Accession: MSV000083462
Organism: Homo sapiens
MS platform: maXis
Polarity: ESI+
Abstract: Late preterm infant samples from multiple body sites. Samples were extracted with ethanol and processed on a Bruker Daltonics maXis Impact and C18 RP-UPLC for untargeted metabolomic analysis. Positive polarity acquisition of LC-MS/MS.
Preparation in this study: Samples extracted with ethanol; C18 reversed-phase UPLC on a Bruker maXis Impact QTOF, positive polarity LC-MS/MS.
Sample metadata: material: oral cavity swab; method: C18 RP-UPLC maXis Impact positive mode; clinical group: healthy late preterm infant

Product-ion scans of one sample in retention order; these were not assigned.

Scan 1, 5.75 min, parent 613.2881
{"peak_list": {"89.060": 47, "149.059": 93, "163.075": 66, "227.124": 137, "261.107": 53, "263.077": 96, "301.098": 101, "337.104": 110, "365.129": 92, "425.182": 368, "426.183": 65, "443.190": 48, "453.176": 137, "454.181": 45, "471.187": 105, "555.161": 60, "557.159": 1000, "558.164": 374, "559.168": 44, "611.311": 75, "611.336": 91, "613.287": 376}}

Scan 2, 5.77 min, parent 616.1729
{"peak_list": {"189.111": 20, "227.124": 22, "331.950": 22, "337.104": 17, "393.967": 23, "413.973": 23, "415.968": 21, "425.185": 29, "453.176": 15, "455.981": 15, "475.989": 28, "477.986": 42, "498.150": 15, "540.001": 100, "555.168": 17, "557.160": 317, "558.019": 40, "558.162": 127, "559.171": 17, "613.283": 37, "614.177": 61, "616.173": 1000}}

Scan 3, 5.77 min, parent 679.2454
{"peak_list": {"337.102": 454, "338.105": 90, "365.133": 1000, "366.136": 197}}

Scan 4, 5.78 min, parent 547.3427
{"peak_list": {"149.059": 44, "233.076": 190, "335.219": 52, "337.102": 1000, "338.105": 162, "545.359": 87, "547.343": 996}}

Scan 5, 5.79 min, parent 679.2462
{"peak_list": {"337.103": 507, "338.105": 96, "365.132": 1000, "366.136": 223, "677.434": 45}}

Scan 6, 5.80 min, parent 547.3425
{"peak_list": {"233.077": 134, "335.215": 48, "337.102": 1000, "338.105": 225, "545.307": 44, "545.354": 129, "547.344": 777}}

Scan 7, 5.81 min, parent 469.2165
{"peak_list": {"135.115": 43, "149.058": 247, "215.018": 49, "233.079": 128, "241.121": 62, "259.089": 50, "259.129": 1000, "260.134": 99, "261.108": 656, "262.107": 74, "263.075": 60, "277.142": 134, "278.143": 46, "303.158": 325, "304.163": 74, "391.086": 43, "409.187": 43, "467.261": 60}}

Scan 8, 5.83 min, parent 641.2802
{"peak_list": {"189.111": 42, "227.125": 529, "228.129": 83, "245.068": 89, "263.077": 207, "264.081": 56, "301.092": 128, "303.106": 39, "337.100": 68, "415.159": 94, "453.176": 853, "454.176": 145, "471.187": 327, "472.193": 99, "639.330": 38, "641.282": 1000}}

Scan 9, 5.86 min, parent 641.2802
{"peak_list": {"125.096": 112, "149.058": 93, "227.126": 467, "228.126": 96, "245.067": 190, "263.079": 201, "267.121": 78, "295.227": 73, "301.092": 94, "337.099": 89, "397.153": 88, "397.209": 93, "415.095": 69, "415.155": 107, "416.172": 104, "439.164": 98, "453.173": 890, "454.174": 204, "471.183": 338, "472.197": 106, "639.346": 103, "641.276": 1000}}

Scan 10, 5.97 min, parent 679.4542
{"peak_list": {"337.103": 160, "338.104": 32, "363.119": 28, "365.133": 427, "365.229": 19, "366.137": 80, "367.206": 30, "677.434": 22, "679.457": 1000}}

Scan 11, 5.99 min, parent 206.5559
{"peak_list": {"77.039": 151, "95.050": 173, "105.034": 1000, "106.037": 67, "117.005": 71, "132.977": 42, "150.982": 210, "160.989": 227, "168.992": 93, "179.000": 383, "196.978": 44, "197.011": 911, "198.016": 42, "201.002": 44, "202.012": 43}}

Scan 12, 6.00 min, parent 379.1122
{"peak_list": {"105.033": 391, "106.037": 96, "149.058": 1000, "150.063": 569, "151.065": 156}}

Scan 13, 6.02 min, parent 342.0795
{"peak_list": {"95.049": 67, "105.033": 1000, "106.036": 58, "149.058": 688, "150.061": 55, "150.983": 189, "163.075": 120, "168.993": 77, "177.000": 52, "194.973": 44, "195.008": 107, "212.981": 163, "220.988": 43, "230.992": 47, "238.997": 226, "265.008": 49, "283.023": 191}}

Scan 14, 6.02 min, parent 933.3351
{"peak_list": {"469.044": 74, "619.221": 1000, "620.224": 351, "621.222": 107, "637.231": 105}}

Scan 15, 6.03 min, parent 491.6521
{"peak_list": {"105.033": 375, "149.058": 594, "150.062": 61, "197.010": 68, "215.021": 102, "267.052": 61, "285.062": 86, "334.093": 1000, "335.096": 114, "371.077": 120, "389.088": 85, "475.103": 304, "476.106": 82}}

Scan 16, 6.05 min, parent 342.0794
{"peak_list": {"77.040": 43, "95.049": 54, "105.033": 1000, "106.037": 88, "149.058": 637, "150.062": 51, "150.982": 190, "163.073": 122, "168.993": 94, "176.997": 47, "194.971": 49, "195.008": 114, "212.982": 146, "230.992": 64, "238.997": 168, "265.012": 45, "283.024": 215}}

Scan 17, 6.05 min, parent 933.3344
{"peak_list": {"469.043": 79, "619.220": 1000, "620.223": 351, "621.222": 107, "637.231": 106}}

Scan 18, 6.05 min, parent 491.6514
{"peak_list": {"105.033": 371, "149.058": 603, "150.061": 68, "197.010": 68, "215.020": 101, "267.052": 62, "285.061": 84, "334.093": 1000, "335.096": 122, "371.077": 119, "389.087": 90, "475.102": 278, "476.106": 83}}

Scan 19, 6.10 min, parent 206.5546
{"peak_list": {"77.039": 199, "95.049": 163, "105.034": 1000, "106.036": 103, "117.001": 83, "150.983": 121, "160.989": 182, "179.000": 461, "197.009": 830, "198.017": 54}}

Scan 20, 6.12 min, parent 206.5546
{"peak_list": {"77.039": 85, "95.049": 217, "105.034": 1000, "106.037": 98, "117.000": 72, "150.980": 114, "160.990": 161, "178.999": 455, "197.010": 705}}

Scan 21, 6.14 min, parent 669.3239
{"peak_list": {"337.100": 67, "353.073": 59, "355.212": 142, "371.207": 124, "373.222": 1000, "374.225": 195, "391.232": 281, "392.235": 66, "669.324": 195}}

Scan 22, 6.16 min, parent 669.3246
{"peak_list": {"149.059": 89, "231.088": 68, "247.085": 67, "261.094": 99, "337.102": 269, "338.104": 121, "353.074": 148, "353.195": 231, "354.197": 61, "355.115": 49, "355.212": 168, "371.206": 652, "372.212": 126, "373.222": 1000, "374.223": 227, "375.230": 49, "389.217": 158, "390.217": 61, "391.232": 313, "399.070": 67, "667.311": 151, "669.325": 193}}

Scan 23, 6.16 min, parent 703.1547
{"peak_list": {"149.058": 70, "215.021": 42, "285.061": 53, "389.042": 165, "390.045": 43, "391.040": 68, "407.052": 1000, "408.055": 199, "409.049": 299, "410.055": 46}}

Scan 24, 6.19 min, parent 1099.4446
{"peak_list": {"357.223": 6, "417.239": 8, "418.239": 6, "477.251": 10, "478.262": 7, "537.280": 12, "538.281": 7, "539.283": 6, "597.299": 7, "598.305": 10, "657.320": 5, "658.321": 5, "859.366": 6, "919.386": 8, "979.408": 34, "980.415": 18, "981.411": 6, "1039.309": 8, "1039.425": 123, "1040.428": 84, "1041.435": 32, "1099.444": 1000}}

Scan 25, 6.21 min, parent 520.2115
{"peak_list": {"105.033": 102, "149.058": 1000, "150.061": 101, "184.071": 193, "193.083": 59}}

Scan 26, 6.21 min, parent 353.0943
{"peak_list": {"105.033": 97, "128.140": 59, "149.057": 85, "215.021": 47, "221.150": 60, "233.076": 1000, "234.077": 115, "247.083": 46, "296.256": 88, "351.215": 47}}

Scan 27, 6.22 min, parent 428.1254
{"peak_list": {"105.033": 723, "106.036": 119, "145.014": 89, "149.058": 495, "160.989": 93, "163.027": 164, "179.000": 83, "181.037": 136, "197.007": 95, "210.050": 68, "215.019": 202, "245.029": 167, "257.072": 50, "263.040": 514, "264.040": 64, "267.052": 115, "271.069": 1000, "285.061": 335, "286.063": 80, "289.060": 65, "307.065": 73, "407.054": 65}}

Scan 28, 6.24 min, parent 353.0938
{"peak_list": {"105.031": 105, "128.143": 43, "149.058": 128, "164.997": 43, "197.011": 73, "215.020": 59, "233.075": 1000, "234.079": 89, "247.079": 48, "296.254": 73, "337.195": 57, "351.210": 74}}

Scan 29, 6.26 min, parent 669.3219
{"peak_list": {"233.073": 49, "261.098": 42, "337.100": 522, "338.105": 108, "353.154": 50, "353.193": 61, "355.209": 248, "356.215": 40, "371.205": 144, "373.222": 1000, "374.225": 189, "391.233": 351, "392.234": 78, "669.324": 185}}

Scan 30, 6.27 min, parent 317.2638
{"peak_list": {"105.033": 367, "149.058": 1000, "150.061": 114}}

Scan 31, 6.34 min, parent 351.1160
{"peak_list": {"105.034": 77, "127.073": 44, "149.058": 94, "150.060": 53, "215.020": 49, "233.070": 45, "349.189": 52, "351.116": 1000}}

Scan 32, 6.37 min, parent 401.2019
{"peak_list": {"105.032": 159, "106.035": 31, "123.043": 26, "149.056": 219, "156.077": 32, "160.989": 31, "163.074": 41, "179.001": 57, "197.008": 81, "215.020": 130, "216.026": 25, "267.050": 43, "271.067": 102, "285.064": 44, "289.074": 59, "312.184": 26, "329.197": 35, "345.139": 355, "346.144": 42, "399.069": 24, "399.300": 54, "401.201": 1000}}

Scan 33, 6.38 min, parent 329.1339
{"peak_list": {"105.032": 260, "119.048": 392, "120.051": 41, "149.058": 1000, "150.061": 67, "163.073": 619, "164.076": 55}}

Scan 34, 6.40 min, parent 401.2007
{"peak_list": {"105.032": 429, "147.043": 80, "149.057": 463, "155.069": 84, "156.082": 99, "163.071": 105, "178.998": 56, "197.008": 123, "212.144": 60, "215.018": 199, "267.052": 87, "271.066": 118, "285.062": 101, "289.074": 92, "333.196": 52, "345.140": 368, "346.139": 53, "371.074": 53, "399.068": 60, "399.179": 163, "399.309": 87, "401.201": 1000}}

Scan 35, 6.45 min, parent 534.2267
{"peak_list": {"105.032": 86, "149.058": 1000, "150.061": 105, "193.082": 100}}

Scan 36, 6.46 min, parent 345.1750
{"peak_list": {"95.049": 27, "105.032": 629, "106.036": 55, "109.098": 30, "149.059": 47, "158.975": 29, "163.073": 624, "164.076": 78, "197.009": 37, "215.019": 41, "215.041": 60, "233.052": 124, "289.113": 458, "290.116": 52, "345.176": 1000}}

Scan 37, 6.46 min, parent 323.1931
{"peak_list": {"109.004": 110, "136.998": 1000, "155.008": 136, "211.070": 41}}

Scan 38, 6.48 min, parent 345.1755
{"peak_list": {"105.033": 535, "106.038": 42, "149.059": 22, "163.073": 514, "164.079": 48, "176.990": 25, "215.042": 55, "233.053": 120, "289.113": 386, "290.120": 49, "345.176": 1000}}

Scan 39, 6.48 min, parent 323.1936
{"peak_list": {"109.004": 104, "136.998": 1000, "155.008": 115}}

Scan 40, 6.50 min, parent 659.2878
{"peak_list": {"337.098": 190, "345.176": 1000, "346.177": 139, "347.155": 44}}

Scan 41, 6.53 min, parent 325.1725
{"peak_list": {"98.983": 355, "105.034": 71, "109.004": 56, "110.983": 218, "136.997": 513, "138.977": 548, "149.057": 44, "156.987": 1000, "179.000": 42, "197.008": 60, "213.048": 72, "215.018": 54}}

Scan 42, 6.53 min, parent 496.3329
{"peak_list": {"86.095": 44, "104.106": 260, "124.997": 51, "184.070": 1000, "185.075": 68, "261.107": 48, "313.271": 54, "478.325": 42, "496.332": 192}}

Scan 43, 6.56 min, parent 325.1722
{"peak_list": {"98.983": 438, "105.033": 68, "109.002": 45, "110.983": 173, "136.997": 219, "138.977": 648, "155.009": 55, "156.987": 1000, "197.009": 121, "213.049": 79, "215.022": 67}}

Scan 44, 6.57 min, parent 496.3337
{"peak_list": {"86.099": 78, "104.106": 343, "105.034": 159, "124.997": 94, "149.055": 45, "163.068": 71, "179.002": 58, "184.071": 1000, "185.074": 104, "197.010": 81, "215.017": 104, "261.105": 156, "267.051": 45, "285.064": 61, "295.079": 44, "313.270": 71, "348.108": 69, "362.125": 122, "443.306": 46, "478.329": 69, "479.103": 62, "496.330": 179}}

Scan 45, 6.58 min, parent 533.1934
{"peak_list": {"105.032": 758, "106.036": 64, "163.073": 694, "164.076": 87, "197.008": 62, "215.019": 100, "359.075": 49, "362.123": 921, "363.125": 113, "399.106": 93, "503.131": 1000, "504.134": 294, "505.137": 68, "521.141": 116}}

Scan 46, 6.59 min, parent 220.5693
{"peak_list": {"77.039": 128, "95.048": 182, "105.033": 768, "106.036": 90, "116.999": 58, "150.981": 311, "160.988": 182, "168.992": 88, "178.999": 373, "180.003": 69, "197.008": 604, "198.010": 49, "215.018": 1000, "216.022": 117}}

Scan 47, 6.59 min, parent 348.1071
{"peak_list": {"95.048": 49, "105.032": 1000, "106.036": 365, "107.039": 102, "149.057": 305, "160.990": 64, "163.074": 255, "164.076": 182, "165.077": 109, "178.998": 126, "197.008": 169, "215.019": 297}}

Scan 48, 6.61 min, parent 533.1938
{"peak_list": {"105.032": 971, "106.035": 82, "163.073": 718, "164.076": 81, "178.998": 49, "197.009": 89, "215.019": 127, "359.074": 48, "362.122": 747, "363.125": 93, "399.104": 106, "503.131": 1000, "504.134": 297, "505.136": 69, "521.140": 117}}

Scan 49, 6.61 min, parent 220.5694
{"peak_list": {"77.039": 99, "95.049": 122, "105.033": 807, "150.982": 219, "160.989": 221, "168.993": 68, "178.998": 315, "197.008": 578, "198.011": 51, "215.019": 1000, "216.021": 58}}

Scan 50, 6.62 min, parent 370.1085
{"peak_list": {"95.046": 54, "105.032": 1000, "106.036": 76, "150.982": 49, "163.073": 560, "164.077": 86, "168.992": 44, "191.011": 48, "209.022": 134, "212.979": 51, "253.011": 118, "357.039": 48, "368.135": 41}}

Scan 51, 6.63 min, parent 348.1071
{"peak_list": {"105.032": 1000, "106.035": 185, "149.058": 371, "150.061": 44, "160.987": 55, "163.072": 240, "164.076": 40, "178.999": 210, "197.009": 374, "215.019": 472, "233.028": 58, "282.273": 47}}

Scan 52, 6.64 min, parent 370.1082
{"peak_list": {"105.032": 1000, "106.035": 89, "150.981": 58, "163.073": 331, "168.990": 67, "209.021": 105, "212.983": 64, "215.017": 58, "253.011": 197}}

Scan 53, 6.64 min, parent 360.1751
{"peak_list": {"105.032": 1000, "106.036": 81, "163.073": 922, "164.076": 63, "178.998": 58, "197.007": 78, "215.018": 138}}

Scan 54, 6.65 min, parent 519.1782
{"peak_list": {"105.032": 1000, "106.036": 70, "149.058": 497, "163.073": 762, "164.075": 61, "179.001": 69, "184.070": 309, "197.008": 87, "215.020": 190, "285.062": 61, "348.106": 583, "349.106": 122, "362.122": 338, "371.071": 61, "475.102": 523, "476.104": 155, "493.108": 391, "494.110": 64, "503.130": 276, "504.133": 127, "517.296": 69, "517.350": 69}}

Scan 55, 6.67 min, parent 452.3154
{"peak_list": {"89.060": 239, "101.095": 59, "105.033": 96, "107.068": 105, "111.043": 138, "145.120": 305, "149.057": 57, "155.068": 1000, "156.072": 72, "157.083": 207, "163.130": 460, "164.133": 58, "173.078": 190, "217.103": 179, "237.122": 47, "255.155": 135, "261.128": 72, "273.168": 42, "295.067": 78, "317.191": 200, "318.196": 51}}

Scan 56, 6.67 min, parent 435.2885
{"peak_list": {"89.059": 175, "101.096": 68, "105.032": 46, "111.042": 163, "145.120": 127, "155.067": 1000, "156.071": 116, "157.084": 218, "163.129": 177, "173.078": 165, "217.104": 82, "261.129": 51, "317.190": 71}}

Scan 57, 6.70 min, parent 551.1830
{"peak_list": {"105.032": 104, "149.057": 1000, "150.060": 105, "193.083": 68}}

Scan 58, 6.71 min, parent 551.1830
{"peak_list": {"105.032": 119, "149.057": 1000, "150.061": 101, "193.083": 67}}

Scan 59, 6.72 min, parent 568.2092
{"peak_list": {"105.032": 89, "149.057": 1000, "150.061": 95, "193.082": 123}}

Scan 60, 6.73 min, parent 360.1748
{"peak_list": {"105.032": 943, "106.036": 60, "163.072": 1000, "164.076": 90, "178.998": 44, "197.009": 72, "215.019": 101}}

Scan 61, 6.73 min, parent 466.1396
{"peak_list": {"105.032": 726, "106.035": 81, "145.016": 60, "149.057": 371, "150.061": 54, "163.025": 262, "163.072": 133, "178.997": 61, "181.035": 152, "197.010": 174, "215.019": 164, "249.038": 53, "267.051": 213, "285.060": 194, "295.069": 1000, "296.072": 123, "311.037": 258, "363.074": 46, "399.106": 61, "427.099": 68}}

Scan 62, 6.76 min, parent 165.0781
{"peak_list": {"77.039": 226, "95.048": 291, "105.034": 1000, "106.037": 139}}

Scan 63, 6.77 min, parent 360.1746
{"peak_list": {"105.032": 952, "106.036": 69, "163.073": 1000, "164.076": 87, "197.009": 58, "215.019": 100}}
